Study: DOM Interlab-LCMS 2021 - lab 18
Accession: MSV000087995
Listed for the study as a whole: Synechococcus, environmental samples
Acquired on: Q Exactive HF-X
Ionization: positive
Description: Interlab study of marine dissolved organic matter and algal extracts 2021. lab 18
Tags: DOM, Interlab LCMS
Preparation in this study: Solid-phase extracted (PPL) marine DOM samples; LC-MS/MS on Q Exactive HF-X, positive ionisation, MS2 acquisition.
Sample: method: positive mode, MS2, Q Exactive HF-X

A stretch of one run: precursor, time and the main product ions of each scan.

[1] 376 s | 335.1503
157.1013: 169, 159.0805: 171, 173.0963: 214, 185.0963: 177, 187.1119: 237,
189.0911: 202, 201.0911: 246, 203.1067: 196, 213.0912: 191, 215.1069: 255,
229.0863: 182, 229.1223: 277, 231.1018: 208, 243.1016: 178, 243.1381: 180,
245.1172: 165, 257.1168: 244, 259.1327: 195, 273.1485: 171, 275.0916: 178,
275.1260: 306, 289.1430: 234, 303.1208: 175, 317.1375: 294, 319.1534: 175,
333.1304: 218, 333.1660: 274, 335.1461: 999

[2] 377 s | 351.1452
173.0964: 252, 175.0754: 202, 185.0961: 223, 187.1120: 263, 189.0911: 234,
201.0915: 236, 203.1069: 220, 213.0910: 213, 215.1070: 261, 229.1225: 302,
231.1020: 261, 243.1018: 200, 245.1175: 265, 271.1328: 225, 273.1120: 310,
273.1488: 203, 275.1276: 266, 287.1277: 204, 289.1428: 233, 291.1218: 303,
305.1376: 235, 317.1378: 270, 319.1163: 272, 333.1319: 288, 335.1486: 300,
349.1244: 251, 349.1620: 369, 351.1409: 999

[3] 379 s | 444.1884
93.0705: 532, 107.0860: 525, 109.0653: 638, 167.0705: 485, 173.0964: 510,
175.1119: 526, 185.0963: 503, 191.0707: 501, 199.1119: 575, 205.0862: 519,
213.0909: 486, 215.1066: 526, 229.1224: 542, 243.1020: 763, 253.1226: 509,
259.0967: 507, 289.1074: 495, 301.1439: 505, 303.1225: 637, 317.1017: 530,
331.1176: 496, 347.1489: 654, 357.1332: 525, 393.1541: 496, 395.1353: 556,
409.1493: 829, 410.2898: 999, 427.1628: 532

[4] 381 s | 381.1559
173.0965: 269, 175.1118: 235, 187.1119: 256, 201.0912: 266, 213.0916: 267,
215.1069: 318, 229.1224: 247, 233.1174: 244, 243.1017: 406, 245.1175: 233,
257.1172: 310, 259.1331: 307, 271.0969: 230, 275.1277: 300, 285.1123: 323,
287.1273: 283, 303.1227: 417, 317.1375: 286, 319.1535: 341, 331.1158: 282,
345.1682: 258, 347.1479: 386, 349.1272: 230, 363.1418: 478, 363.1797: 234,
365.1588: 376, 379.1729: 298, 381.1519: 999

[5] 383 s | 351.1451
159.0805: 224, 173.0961: 247, 187.1118: 271, 189.0911: 221, 199.1118: 230,
201.0912: 239, 203.1067: 250, 213.0910: 221, 215.1069: 264, 217.1225: 216,
227.1070: 223, 229.1224: 256, 231.1016: 316, 243.1380: 247, 245.1171: 303,
259.0965: 223, 273.1123: 310, 275.1275: 221, 289.1429: 250, 291.1212: 299,
305.1369: 271, 315.1591: 264, 333.1316: 266, 333.1685: 266, 335.1481: 308,
349.1249: 283, 349.1619: 381, 351.1410: 999

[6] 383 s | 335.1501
159.0805: 115, 173.0963: 156, 187.1120: 134, 189.0912: 132, 201.0911: 135,
203.1069: 114, 213.0911: 116, 215.1069: 202, 229.0864: 122, 229.1226: 188,
231.1017: 154, 243.1017: 126, 243.1381: 112, 245.1173: 113, 257.1168: 172,
259.0964: 116, 273.1483: 116, 275.0909: 116, 275.1276: 209, 289.1429: 132,
303.1205: 122, 304.1907: 175, 317.1374: 192, 318.2061: 181, 319.1533: 116,
333.1311: 151, 333.1663: 166, 335.1467: 999

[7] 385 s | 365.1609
173.0962: 282, 185.0964: 235, 187.1118: 267, 199.1119: 266, 201.0911: 233,
215.1070: 261, 217.0862: 237, 227.1066: 296, 229.1226: 237, 231.1019: 266,
241.1223: 241, 245.1176: 325, 259.0952: 244, 259.1331: 335, 273.1119: 263,
287.1275: 377, 301.1441: 248, 303.1218: 260, 303.1585: 273, 305.1364: 300,
319.1524: 253, 331.1539: 259, 333.1312: 294, 347.1483: 491, 349.1641: 291,
363.1410: 415, 363.1774: 284, 365.1569: 999

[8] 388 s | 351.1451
173.0963: 285, 185.0960: 271, 187.1119: 251, 189.0910: 260, 203.1067: 265,
213.0912: 256, 215.1068: 288, 217.1224: 273, 227.1069: 260, 231.1019: 387,
243.1378: 274, 245.1173: 391, 257.1170: 263, 259.0964: 265, 271.1325: 278,
273.1122: 358, 275.1274: 327, 289.1431: 304, 291.1218: 374, 305.1375: 285,
317.1374: 270, 319.1157: 291, 333.1327: 415, 333.1682: 374, 335.1479: 363,
349.1276: 320, 349.1625: 480, 351.1409: 999

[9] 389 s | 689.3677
83.0498: 33, 109.0651: 37, 173.0965: 36, 176.1071: 999, 177.1160: 179,
206.1176: 230, 216.1018: 32, 234.1126: 89, 601.3488: 414, 602.3517: 133,
689.3653: 720

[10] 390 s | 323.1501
119.0858: 93, 133.1013: 108, 145.1013: 108, 159.0806: 114, 159.1169: 95,
161.0961: 98, 173.0962: 118, 175.0756: 111, 177.0911: 96, 187.1118: 92,
189.0910: 124, 191.1067: 95, 201.0911: 96, 203.0705: 96, 203.1067: 147,
217.0862: 101, 217.1225: 148, 219.1015: 114, 231.1019: 129, 245.1174: 166,
263.0912: 125, 263.1276: 136, 277.1432: 93, 291.1216: 109, 305.1375: 164,
307.1527: 100, 321.2257: 148, 323.1468: 999

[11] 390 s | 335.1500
145.1012: 176, 161.0961: 174, 171.1168: 197, 173.0963: 234, 187.1119: 212,
189.0914: 175, 199.1121: 178, 201.0910: 221, 203.1067: 204, 213.0911: 179,
215.1069: 306, 217.1226: 174, 229.1225: 285, 231.1017: 214, 243.1015: 183,
247.1330: 174, 257.1171: 290, 259.0967: 173, 261.1108: 172, 273.1485: 195,
275.1275: 326, 289.1432: 247, 303.1212: 202, 317.1376: 318, 319.1533: 176,
333.1312: 238, 333.1676: 259, 335.1463: 999

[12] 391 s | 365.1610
59.0499: 446, 159.0806: 252, 173.0964: 271, 185.0965: 254, 187.1120: 253,
199.1117: 253, 201.0911: 287, 227.1068: 273, 229.1222: 262, 241.1222: 284,
243.1019: 259, 243.1383: 257, 245.1175: 343, 259.1331: 351, 273.1119: 257,
287.1277: 399, 301.1433: 301, 303.1579: 253, 305.1373: 344, 315.1223: 270,
319.1530: 287, 331.1537: 349, 333.1318: 252, 347.1482: 478, 349.1640: 380,
363.1408: 436, 363.1771: 311, 365.1565: 999

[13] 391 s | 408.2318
109.0652: 41, 145.1013: 42, 147.0804: 36, 187.1120: 45, 211.1118: 40,
215.1071: 39, 227.1065: 44, 229.1221: 38, 231.1019: 40, 241.1222: 38,
243.1013: 40, 255.1018: 37, 257.1175: 36, 269.1174: 44, 271.1330: 37,
287.1268: 44, 301.1426: 43, 315.1211: 37, 329.1386: 56, 331.1168: 41,
331.1529: 44, 345.1691: 39, 347.1475: 50, 373.1642: 37, 375.1425: 43,
389.1585: 50, 391.1737: 52, 408.2299: 999

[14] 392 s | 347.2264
55.0550: 35, 69.0706: 37, 81.0705: 52, 83.0861: 57, 95.0860: 71,
97.1017: 64, 103.0394: 35, 105.0703: 46, 107.0860: 36, 109.1015: 50,
119.0858: 63, 133.1013: 36, 145.1044: 34, 189.1639: 55, 201.0908: 39,
227.1069: 46, 229.1227: 35, 241.1221: 39, 245.1172: 33, 269.1171: 40,
273.1123: 35, 287.1272: 59, 289.1071: 33, 301.1433: 42, 317.0964: 38,
329.1394: 35, 331.1539: 40, 347.2247: 999

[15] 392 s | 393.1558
199.1121: 152, 201.0913: 133, 211.1116: 160, 213.0910: 148, 213.1279: 135,
215.1068: 180, 227.1066: 179, 241.1218: 138, 245.1171: 146, 257.1170: 158,
269.1167: 178, 271.1327: 182, 287.1280: 191, 299.1273: 140, 301.1435: 151,
313.1432: 150, 315.1223: 192, 315.1583: 140, 317.1370: 150, 331.1532: 172,
333.1317: 165, 359.1488: 158, 361.1260: 165, 375.1420: 249, 377.1592: 195,
391.1369: 162, 391.1748: 298, 393.1524: 999

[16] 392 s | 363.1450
109.0651: 177, 185.0961: 142, 201.0909: 184, 215.1068: 198, 227.1067: 156,
229.1221: 187, 241.1222: 165, 243.1017: 170, 243.1378: 168, 251.1426: 139,
257.1171: 240, 259.1330: 147, 271.0965: 149, 285.1122: 222, 285.1480: 146,
287.1273: 151, 301.1427: 213, 303.1211: 241, 303.1568: 177, 317.1371: 181,
329.1381: 144, 331.1161: 184, 344.1841: 161, 345.1328: 208, 345.1690: 222,
347.1475: 186, 361.1622: 252, 363.1408: 999

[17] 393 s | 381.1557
171.1169: 262, 173.0962: 276, 201.0909: 341, 215.1066: 262, 217.0865: 292,
229.0862: 257, 229.1225: 254, 243.1012: 375, 257.1176: 318, 259.1328: 256,
271.0963: 309, 275.1278: 309, 287.1273: 305, 289.1068: 281, 301.1439: 297,
303.1224: 492, 305.1367: 258, 319.1531: 335, 331.1172: 334, 333.1321: 252,
345.1699: 295, 347.1493: 397, 349.1255: 291, 363.1432: 480, 363.1798: 336,
365.1588: 491, 379.1728: 301, 381.1517: 999

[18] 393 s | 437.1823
151.0757: 142, 163.0753: 153, 227.1072: 191, 229.1223: 146, 245.1170: 150,
253.1224: 143, 257.1172: 197, 271.1336: 152, 273.1125: 174, 283.1325: 147,
299.1276: 152, 313.1425: 166, 327.1218: 175, 341.1387: 196, 357.1691: 158,
359.1482: 228, 373.1662: 143, 375.1792: 161, 385.1641: 143, 387.1442: 166,
401.1591: 204, 403.1747: 260, 405.1547: 149, 419.1693: 315, 421.1852: 187,
435.1628: 455, 435.2014: 254, 437.1783: 999

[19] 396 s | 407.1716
86.0970: 182, 109.0652: 155, 175.0756: 170, 213.0911: 166, 215.1069: 166,
227.1067: 154, 241.1213: 177, 243.1017: 193, 255.1010: 191, 255.1376: 162,
269.1170: 166, 273.1124: 159, 285.1490: 155, 299.1282: 158, 301.1439: 207,
315.1213: 178, 317.1384: 155, 327.1587: 161, 329.1375: 188, 343.1539: 170,
347.1467: 231, 357.1349: 159, 389.1596: 308, 391.1751: 229, 405.1527: 339,
405.1905: 233, 405.2459: 221, 407.1688: 999

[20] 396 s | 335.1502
157.1013: 196, 159.0806: 205, 171.1170: 232, 173.0963: 280, 187.0755: 189,
187.1119: 222, 189.0912: 220, 199.1118: 208, 201.0913: 254, 203.1069: 199,
213.1277: 217, 215.1069: 337, 229.1225: 306, 231.1020: 244, 243.1017: 226,
243.1383: 187, 257.1171: 315, 259.1326: 201, 273.1484: 218, 275.0916: 193,
275.1265: 323, 289.1432: 265, 303.1207: 228, 317.1377: 323, 319.1533: 190,
333.1316: 243, 333.1674: 274, 335.1465: 999

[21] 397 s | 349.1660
157.1013: 243, 159.0806: 264, 173.0964: 260, 185.0963: 240, 199.1119: 248,
201.0910: 318, 203.1066: 279, 215.1070: 256, 227.1067: 298, 229.0862: 286,
229.1224: 331, 231.1022: 257, 243.1020: 292, 243.1378: 309, 245.1173: 245,
257.1169: 248, 271.0967: 238, 271.1324: 275, 273.1116: 265, 285.1485: 251,
287.1276: 264, 289.1063: 367, 289.1423: 328, 303.1588: 352, 331.1528: 427,
347.1469: 407, 347.1862: 240, 349.1616: 999

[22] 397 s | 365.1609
59.0499: 324, 173.0964: 330, 187.1118: 240, 189.0911: 253, 199.1118: 286,
201.0909: 269, 203.1066: 259, 215.1070: 264, 227.1067: 305, 229.0861: 236,
231.1017: 248, 243.1018: 270, 243.1382: 253, 245.1175: 289, 259.1328: 309,
273.1119: 287, 287.1275: 442, 289.1427: 242, 303.1587: 262, 305.1369: 335,
319.1523: 263, 331.1535: 286, 333.1309: 281, 347.1479: 460, 349.1637: 309,
363.1406: 370, 363.1787: 326, 365.1568: 999

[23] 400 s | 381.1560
59.0498: 287, 199.1118: 339, 201.0911: 310, 203.1067: 349, 215.1069: 283,
217.0862: 280, 229.1228: 282, 243.1016: 463, 245.1176: 328, 257.1175: 279,
259.1330: 297, 273.1120: 296, 275.1279: 321, 287.1275: 346, 301.1434: 294,
303.1224: 484, 303.1580: 304, 305.1373: 288, 319.1522: 291, 321.1308: 351,
331.1170: 277, 345.1693: 355, 347.1488: 408, 363.1424: 402, 363.1794: 426,
365.1580: 438, 379.1714: 368, 381.1507: 999

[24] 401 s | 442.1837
95.0497: 510, 109.0651: 999, 119.0859: 518, 151.0755: 548, 159.0806: 505,
169.0861: 739, 173.0963: 454, 175.0755: 595, 187.1118: 500, 189.0913: 599,
205.0860: 479, 215.1068: 496, 217.0863: 464, 227.1069: 464, 229.0859: 471,
231.1017: 619, 255.1016: 518, 259.0968: 462, 269.1175: 539, 273.1124: 572,
279.1021: 507, 299.1280: 467, 303.1227: 466, 317.1025: 503, 317.1384: 464,
399.1813: 521, 409.1501: 592, 409.1854: 579

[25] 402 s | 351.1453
171.1168: 244, 173.0960: 277, 185.0962: 237, 187.1116: 272, 189.0910: 291,
203.1065: 283, 215.1070: 273, 217.1224: 244, 227.1068: 244, 229.1223: 345,
231.1019: 336, 245.1174: 328, 257.1170: 237, 271.1324: 242, 273.1122: 336,
273.1481: 238, 275.1277: 287, 289.1428: 359, 291.1216: 372, 305.1363: 326,
317.1367: 262, 319.1153: 281, 333.1320: 311, 333.1685: 386, 335.1480: 263,
349.1253: 241, 349.1627: 411, 351.1405: 999

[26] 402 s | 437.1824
119.0858: 191, 177.0909: 187, 211.1117: 178, 255.1376: 181, 257.1169: 215,
269.1177: 206, 271.1323: 175, 297.1490: 195, 299.1275: 207, 313.1426: 270,
341.1374: 178, 357.1694: 246, 359.1487: 205, 373.1658: 201, 375.1437: 187,
375.1801: 210, 387.1419: 265, 389.1597: 209, 401.1592: 197, 403.1379: 195,
403.1773: 323, 405.1543: 208, 419.1673: 258, 421.1490: 180, 421.1852: 296,
435.1625: 540, 435.2000: 294, 437.1782: 999

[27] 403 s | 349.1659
173.0962: 192, 187.1120: 191, 189.0910: 189, 199.1120: 179, 201.0908: 217,
203.1066: 182, 215.1068: 246, 217.0862: 177, 217.1226: 179, 227.1068: 202,
229.0865: 207, 229.1227: 259, 243.1010: 178, 243.1383: 230, 245.1178: 216,
257.1176: 225, 259.1331: 190, 271.1327: 297, 275.1276: 217, 287.1282: 190,
287.1645: 175, 289.1071: 249, 289.1429: 283, 303.1593: 255, 331.1544: 344,
347.1470: 298, 347.1827: 235, 349.1629: 999

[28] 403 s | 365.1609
185.0964: 265, 199.1119: 236, 201.0910: 277, 213.0913: 247, 215.1067: 300,
217.1227: 253, 227.1071: 334, 229.1228: 270, 231.1019: 276, 241.1223: 239,
243.1017: 295, 243.1376: 295, 245.1175: 344, 259.1330: 386, 273.1125: 243,
287.1276: 377, 301.1434: 249, 303.1595: 299, 305.1369: 342, 315.1222: 241,
319.1526: 261, 331.1537: 299, 333.1311: 275, 347.1482: 462, 349.1637: 250,
363.1411: 381, 363.1776: 304, 365.1568: 999

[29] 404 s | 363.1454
157.1014: 181, 189.0912: 185, 199.1117: 201, 201.0910: 235, 203.1066: 184,
213.1273: 224, 215.1068: 208, 227.1068: 197, 229.1225: 236, 241.1223: 203,
243.1017: 248, 243.1382: 205, 257.1173: 280, 257.1531: 199, 271.0966: 188,
271.1329: 197, 285.1121: 223, 285.1479: 259, 287.1278: 234, 301.1433: 220,
303.1215: 292, 317.1384: 194, 331.1161: 218, 345.1324: 233, 345.1689: 337,
347.1479: 217, 361.1629: 320, 363.1413: 999

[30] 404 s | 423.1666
201.0909: 147, 227.1067: 149, 241.1226: 145, 243.1024: 151, 255.1016: 154,
257.1171: 179, 269.1169: 148, 271.0976: 140, 285.1127: 190, 285.1486: 155,
299.1285: 203, 301.1427: 147, 313.1428: 170, 329.1389: 169, 331.1172: 191,
345.1326: 187, 347.1468: 150, 359.1479: 141, 361.1638: 156, 363.1410: 142,
387.1798: 159, 389.1595: 195, 405.1537: 264, 405.1910: 151, 407.1696: 203,
421.1472: 349, 421.1849: 252, 423.1626: 999

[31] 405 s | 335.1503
157.1013: 192, 161.0963: 205, 171.1169: 210, 173.0963: 253, 187.0755: 183,
187.1120: 210, 189.0912: 202, 199.1119: 200, 201.0911: 230, 201.1276: 184,
203.1069: 207, 215.1069: 310, 217.0862: 215, 229.1226: 285, 231.1018: 237,
231.1379: 196, 243.1019: 207, 247.1322: 188, 257.1172: 332, 273.1488: 234,
275.1267: 375, 289.1434: 256, 303.1210: 208, 317.1382: 306, 319.1533: 193,
333.1312: 252, 333.1672: 325, 335.1466: 999

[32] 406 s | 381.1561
107.0860: 280, 187.1118: 277, 199.1119: 319, 201.0912: 348, 215.1067: 364,
217.1223: 274, 229.1228: 340, 231.1016: 380, 233.1173: 272, 243.1020: 362,
243.1383: 297, 245.1174: 353, 259.1328: 347, 261.1122: 310, 285.1119: 286,
287.1277: 328, 303.1221: 416, 303.1581: 278, 305.1375: 286, 319.1523: 296,
345.1693: 322, 347.1487: 474, 348.1435: 331, 349.1252: 346, 363.1423: 456,
363.1792: 312, 365.1587: 347, 381.1509: 999

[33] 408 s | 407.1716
171.1168: 123, 201.0911: 124, 215.1070: 120, 227.1065: 159, 241.1226: 139,
243.1019: 124, 255.1377: 146, 257.1170: 148, 269.1169: 161, 271.1334: 125,
273.1114: 135, 283.1328: 152, 285.1484: 135, 287.1277: 206, 301.1430: 140,
329.1370: 211, 331.1521: 124, 343.1532: 121, 345.1681: 168, 347.1472: 153,
357.1334: 126, 373.1638: 155, 375.1418: 159, 389.1587: 263, 391.1743: 139,
405.1523: 219, 405.1880: 185, 407.1680: 999

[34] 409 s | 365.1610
157.1014: 180, 185.0963: 205, 187.1118: 185, 199.1118: 177, 201.0911: 207,
203.1067: 188, 215.1070: 178, 231.1019: 203, 243.1017: 187, 243.1380: 178,
245.1176: 270, 259.1324: 221, 271.1331: 177, 273.1118: 194, 285.1484: 225,
287.1281: 281, 289.1431: 199, 301.1431: 178, 303.1578: 311, 305.1368: 238,
331.1534: 255, 333.1311: 217, 347.1480: 309, 347.1847: 225, 349.1647: 234,
363.1412: 274, 363.1784: 233, 365.1573: 999

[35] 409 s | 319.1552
157.1013: 180, 171.1169: 186, 173.0963: 172, 185.0962: 196, 187.1117: 166,
199.1118: 227, 201.0912: 198, 203.1068: 151, 213.0910: 182, 213.1275: 158,
215.1068: 243, 227.1068: 158, 229.1224: 155, 231.1018: 165, 241.1220: 210,
243.1016: 164, 245.1171: 188, 257.1534: 149, 259.0967: 231, 259.1328: 284,
261.1123: 175, 273.1485: 226, 287.1269: 147, 288.1219: 160, 301.1438: 249,
317.1373: 171, 317.1734: 196, 319.1521: 999

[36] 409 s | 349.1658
157.1012: 176, 173.0963: 211, 185.0963: 226, 187.1118: 183, 201.0910: 237,
211.1119: 178, 215.1069: 211, 217.1230: 196, 227.1065: 189, 229.1225: 257,
231.1019: 200, 243.1380: 225, 245.1173: 214, 257.1168: 198, 271.1328: 257,
273.1125: 195, 285.1484: 192, 287.1275: 186, 289.1069: 277, 289.1427: 255,
303.1583: 202, 316.1172: 204, 317.1369: 231, 331.1540: 306, 333.1689: 188,
347.1476: 294, 347.1836: 285, 349.1621: 999

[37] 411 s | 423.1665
109.0652: 187, 173.0966: 189, 187.1121: 180, 189.0911: 169, 201.0910: 173,
213.0912: 171, 227.1069: 198, 233.1179: 179, 241.1227: 234, 255.1384: 194,
269.1169: 182, 273.1126: 194, 285.1121: 235, 287.1280: 171, 299.1271: 209,
329.1374: 206, 343.1537: 196, 345.1330: 205, 359.1856: 174, 361.1647: 276,
389.1597: 250, 391.1392: 214, 405.1555: 292, 405.1861: 232, 407.1705: 282,
421.1469: 326, 421.1838: 266, 423.1629: 999

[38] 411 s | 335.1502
157.1014: 179, 171.1169: 190, 173.0963: 250, 185.0962: 187, 187.1119: 222,
189.0913: 180, 199.1119: 206, 201.0912: 217, 203.1068: 206, 213.0910: 178,
215.1069: 299, 229.1225: 260, 231.1021: 207, 231.1379: 180, 243.1015: 194,
257.1171: 301, 259.1331: 189, 273.1484: 182, 275.0917: 184, 275.1264: 346,
289.1430: 238, 302.1381: 192, 303.1214: 212, 317.1381: 262, 317.1737: 193,
333.1309: 210, 333.1678: 331, 335.1464: 999

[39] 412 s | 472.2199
83.0497: 450, 86.0969: 999, 109.0652: 429, 119.0855: 376, 121.0651: 366,
123.0807: 412, 135.0804: 413, 145.1011: 382, 149.0962: 398, 163.0755: 407,
175.0755: 395, 191.1070: 371, 199.1806: 543, 219.1019: 370, 227.1068: 414,
227.1753: 740, 229.1224: 372, 243.1018: 394, 245.1857: 569, 257.1171: 442,
271.1329: 379, 273.1118: 387, 325.1426: 404, 331.1543: 368, 377.1597: 502,
405.1541: 490, 423.1648: 483, 437.1810: 528

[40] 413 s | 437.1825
211.1118: 170, 213.0911: 148, 227.1068: 175, 229.0863: 149, 241.1224: 165,
243.1013: 148, 243.1382: 147, 253.1216: 152, 255.1018: 152, 257.1169: 150,
269.1171: 151, 285.1122: 176, 287.1274: 170, 315.1225: 147, 329.1377: 175,
343.1538: 207, 357.1695: 171, 359.1489: 199, 375.1792: 150, 387.1434: 165,
401.1601: 170, 403.1751: 217, 405.1546: 160, 419.1699: 323, 421.1862: 195,
435.1631: 492, 435.1998: 298, 437.1786: 999

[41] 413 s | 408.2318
81.0705: 13, 93.0704: 16, 95.0859: 13, 105.0705: 14, 119.0860: 20,
127.0312: 13, 131.0857: 14, 133.1012: 15, 145.1014: 15, 154.0865: 23,
157.1013: 14, 159.1171: 14, 164.1072: 19, 171.1172: 13, 183.1167: 13,
227.1066: 17, 241.1221: 15, 257.1174: 13, 285.1483: 13, 301.1425: 15,
313.1440: 14, 329.1383: 18, 331.1531: 15, 347.1473: 13, 375.1439: 23,
389.1593: 14, 391.1758: 15, 408.2301: 999

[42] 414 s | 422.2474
107.0859: 49, 119.0856: 48, 133.1012: 60, 173.0966: 47, 227.1070: 44,
241.1220: 44, 243.1013: 56, 255.1377: 43, 257.1170: 51, 269.1170: 52,
271.0966: 45, 283.1330: 44, 285.1118: 45, 287.1277: 61, 301.1438: 45,
313.1421: 42, 315.1586: 56, 327.1590: 43, 329.1388: 65, 343.1541: 63,
345.1328: 47, 345.1693: 43, 387.1792: 43, 389.1602: 86, 403.1756: 63,
405.1557: 64, 405.1872: 53, 422.2459: 999

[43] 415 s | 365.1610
161.0962: 146, 173.0964: 139, 185.0962: 115, 199.1118: 141, 203.1064: 130,
217.1226: 126, 227.1069: 129, 229.1225: 142, 231.1020: 146, 241.1220: 124,
243.1018: 131, 243.1386: 151, 245.1176: 160, 259.1331: 144, 273.1121: 140,
287.1276: 250, 303.1589: 171, 305.1369: 150, 315.1228: 117, 319.1539: 125,
331.1534: 159, 333.1321: 161, 347.1480: 245, 347.1842: 126, 349.1646: 182,
363.1409: 192, 363.1770: 123, 365.1570: 999

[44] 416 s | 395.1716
173.0961: 569, 203.1069: 552, 215.1067: 816, 227.1068: 709, 229.1225: 696,
231.1019: 530, 241.1219: 605, 243.1017: 693, 243.1374: 574, 245.1174: 577,
257.1171: 762, 271.1331: 778, 275.1287: 594, 285.1124: 601, 299.1282: 766,
301.1428: 587, 303.1222: 529, 315.1594: 620, 317.1372: 805, 333.1686: 555,
335.1462: 602, 345.1335: 692, 359.1485: 547, 361.1650: 999, 363.1425: 573,
377.1574: 869, 379.1756: 675, 393.1492: 549

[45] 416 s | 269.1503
119.0859: 370, 121.1015: 602, 123.0807: 392, 157.1015: 496, 169.1013: 422,
171.1169: 430, 175.1120: 473, 179.1069: 795, 183.1171: 565, 185.0963: 515,
193.1225: 567, 197.0963: 532, 199.1120: 500, 203.1068: 575, 211.0757: 495,
211.1118: 999, 211.1482: 427, 213.0913: 684, 213.1276: 495, 221.1174: 654,
225.1275: 484, 227.1070: 469, 229.0974: 375, 229.1225: 376, 239.1281: 872,
243.1018: 415, 243.1382: 420, 269.1538: 803

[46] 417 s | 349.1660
157.1012: 191, 173.0961: 195, 173.1326: 181, 185.0963: 202, 201.0911: 241,
203.1068: 233, 215.1069: 230, 229.0865: 218, 229.1225: 254, 231.1018: 184,
243.1021: 221, 243.1379: 264, 245.1175: 194, 257.1172: 192, 271.0969: 210,
271.1324: 248, 273.1120: 209, 287.1277: 200, 287.1640: 199, 289.1064: 260,
289.1426: 265, 303.1590: 283, 317.1370: 176, 331.1539: 387, 333.1690: 224,
347.1461: 289, 347.1832: 218, 349.1621: 999

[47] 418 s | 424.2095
107.0857: 467, 109.0650: 473, 123.0806: 461, 135.0805: 466, 155.0702: 482,
161.0961: 442, 173.0961: 554, 187.1120: 443, 215.1071: 459, 227.1066: 462,
241.1213: 654, 245.1183: 514, 269.1174: 514, 271.1343: 514, 273.1126: 492,
287.1279: 570, 301.1437: 526, 313.1439: 508, 315.1231: 511, 331.1519: 557,
347.1475: 585, 359.1485: 533, 363.1795: 555, 375.1440: 475, 377.1602: 498,
391.1752: 999, 393.1541: 656, 409.1867: 545

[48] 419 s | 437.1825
167.0703: 136, 201.0912: 154, 227.1062: 155, 231.1014: 139, 241.1222: 141,
257.1166: 140, 271.1337: 144, 283.1327: 143, 285.1125: 144, 299.1285: 196,
313.1438: 169, 327.1219: 142, 341.1753: 145, 343.1537: 201, 359.1482: 174,
375.1787: 170, 387.1436: 190, 389.1582: 157, 401.1602: 173, 401.1949: 146,
403.1382: 137, 403.1743: 220, 405.1519: 175, 419.1692: 236, 421.1852: 188,
435.1623: 428, 435.2003: 231, 437.1785: 999

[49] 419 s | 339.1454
159.0804: 228, 161.0962: 215, 173.0963: 276, 175.1120: 213, 177.0911: 219,
189.0913: 299, 191.1068: 231, 201.0912: 283, 203.1066: 305, 205.0862: 207,
217.1224: 233, 219.1017: 302, 231.1019: 274, 233.1170: 250, 245.1171: 244,
247.0967: 289, 261.1125: 382, 263.1275: 299, 277.1428: 216, 279.1224: 341,
293.1379: 206, 303.1591: 199, 305.1381: 207, 307.1168: 220, 321.1676: 323,
323.1485: 214, 337.1621: 395, 339.1414: 999

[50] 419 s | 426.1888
95.0498: 603, 109.0651: 665, 147.0804: 584, 159.0804: 680, 161.0962: 623,
173.0962: 763, 187.1121: 642, 189.0910: 785, 199.1117: 593, 201.0912: 830,
203.1069: 613, 229.0863: 613, 231.1014: 648, 241.1215: 606, 243.1016: 628,
253.1221: 645, 255.1015: 655, 257.1173: 639, 265.1223: 585, 273.1125: 949,
287.1281: 607, 291.1222: 712, 317.1385: 678, 333.1328: 798, 379.1373: 708,
393.1527: 999, 393.1908: 885, 411.1629: 640

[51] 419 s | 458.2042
95.0496: 608, 105.0702: 601, 107.0859: 672, 109.0652: 770, 123.0806: 578,
135.0807: 667, 147.0804: 583, 155.0702: 617, 163.0754: 650, 173.0966: 610,
175.1116: 580, 177.0909: 635, 181.0860: 598, 193.0861: 574, 199.1118: 574,
201.0913: 574, 213.0912: 580, 231.1014: 645, 241.1224: 696, 247.0968: 596,
271.0962: 607, 297.1483: 581, 363.1425: 999, 409.1496: 692, 423.1650: 911,
427.1383: 584, 441.1867: 687, 456.2383: 708
